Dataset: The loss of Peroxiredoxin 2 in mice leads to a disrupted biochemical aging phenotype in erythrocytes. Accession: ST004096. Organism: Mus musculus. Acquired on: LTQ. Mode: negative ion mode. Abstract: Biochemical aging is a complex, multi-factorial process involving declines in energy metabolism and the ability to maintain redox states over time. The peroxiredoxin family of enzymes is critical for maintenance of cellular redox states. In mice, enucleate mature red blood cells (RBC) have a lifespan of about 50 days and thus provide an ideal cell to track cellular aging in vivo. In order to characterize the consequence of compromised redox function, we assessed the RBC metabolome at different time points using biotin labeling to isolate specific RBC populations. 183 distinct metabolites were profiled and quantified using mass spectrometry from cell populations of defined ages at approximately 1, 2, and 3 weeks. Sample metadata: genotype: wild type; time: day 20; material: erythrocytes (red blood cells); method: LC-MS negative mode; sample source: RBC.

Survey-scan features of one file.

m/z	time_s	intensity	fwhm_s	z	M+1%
287.4	339	6.1e3	2	-	-
850.4	339	5.6e3	4	-	-
358.1	339	5.2e3	8	-	-
540.5	339	4.1e3	5	-	-
138.1	339	9.9e3	4	-	-
767.4	339	9.0e3	4	-	-
226.2	339	8.9e3	7	-	-
343.7	339	8.8e3	2	-	-
888.5	339	8.7e3	5	-	-
680.9	339	8.6e3	3	-	-
846.1	339	7.4e3	2	-	-
902.8	339	6.3e3	2	-	-
260.2	339	5.6e3	4	-	-
386.6	339	5.5e3	3	-	-
375.3	339	5.5e3	4	-	-
695.6	339	4.8e3	4	-	-
466.4	339	4.7e3	4	-	-
583.1	339	4.3e3	3	-	-
437.4	339	4.0e3	5	-	-
611.9	339	2.1e3	2	-	-
148.2	340	1.4e4	35	-	-
506.2	340	1.1e4	5	-	-
663.7	340	1.1e4	6	-	-
860.4	340	8.5e3	3	-	-
499.0	340	7.7e3	4	-	-
903.8	340	6.3e3	13	-	-
322.8	340	6.2e3	4	-	-
240.4	340	6.1e3	6	-	-
361.3	340	5.6e3	4	-	-
582.4	340	5.5e3	3	-	-
391.3	340	5.3e3	2	-	-
554.5	340	5.1e3	6	-	-
882.1	340	4.7e3	3	-	-
522.4	340	3.6e3	5	-	-
862.4	340	1.4e4	2	-	-
420.6	340	1.3e4	3	-	-
222.2	340	1.3e4	6	-	-
357.2	340	1.3e4	11	-	-
315.4	340	8.9e3	9	-	-
354.7	340	8.9e3	3	-	-
288.4	340	7.8e3	2	-	-
676.5	340	6.5e3	2	-	-
632.8	340	6.5e3	2	-	-
752.6	340	6.1e3	5	-	-
268.4	340	5.5e3	8	-	-
340.4	340	4.1e3	2	-	-
401.9	340	3.6e3	4	-	-
608.9	340	3.5e3	6	-	-
887.3	340	1.3e4	8	-	-
693.7	340	7.2e3	4	-	-
549.3	340	6.7e3	3	-	-
567.6	340	6.5e3	3	-	-
520.5	340	4.5e3	5	-	-
571.1	340	4.3e3	3	-	-
666.6	340	3.7e3	2	-	-
266.2	340	3.5e3	3	-	-
746.6	341	1.2e4	10	-	-
212.2	341	1.1e4	3	-	-
398.5	341	1.0e4	4	-	-
733.7	341	5.9e3	4	-	-
463.5	341	5.6e3	3	-	-
426.6	341	5.5e3	6	-	-
682.2	341	4.1e3	3	-	-
563.5	341	3.2e3	3	-	-
355.5	341	1.0e4	2	-	-
399.3	341	1.0e4	4	-	-
680.4	341	8.5e3	8	-	-
885.0	341	6.4e3	4	-	-
492.4	341	4.6e3	4	-	-
337.4	341	4.2e3	4	-	-
798.7	341	4.2e3	3	-	-
906.5	341	3.2e3	4	-	-
490.9	341	2.8e3	3	-	-
408.6	342	1.0e4	6	-	-
464.6	342	9.2e3	3	-	-
556.0	342	9.0e3	4	-	-
495.3	342	8.6e3	2	-	-
505.7	342	7.3e3	4	-	-
263.3	342	6.3e3	6	-	-
677.2	342	5.8e3	3	-	-
494.3	342	3.8e3	6	-	-
795.3	342	1.3e4	6	-	-
859.1	342	1.2e4	3	-	-
513.2	342	1.1e4	3	-	-
779.3	342	9.2e3	6	-	-
218.3	342	8.5e3	5	-	-
481.3	342	7.2e3	7	-	-
210.1	342	6.9e3	4	-	-
871.1	342	6.8e3	2	-	-
411.5	342	4.5e3	8	-	-
140.2	342	4.2e3	6	-	-
392.5	343	1.4e4	2	-	-
746.3	343	1.1e4	4	-	-
539.5	343	8.1e3	6	-	-
369.4	343	7.6e3	4	-	-
665.8	343	7.2e3	5	-	-
676.1	343	6.3e3	2	-	-
204.5	343	5.0e3	4	-	-
585.5	343	4.4e3	3	-	-
484.4	343	4.3e3	5	-	-
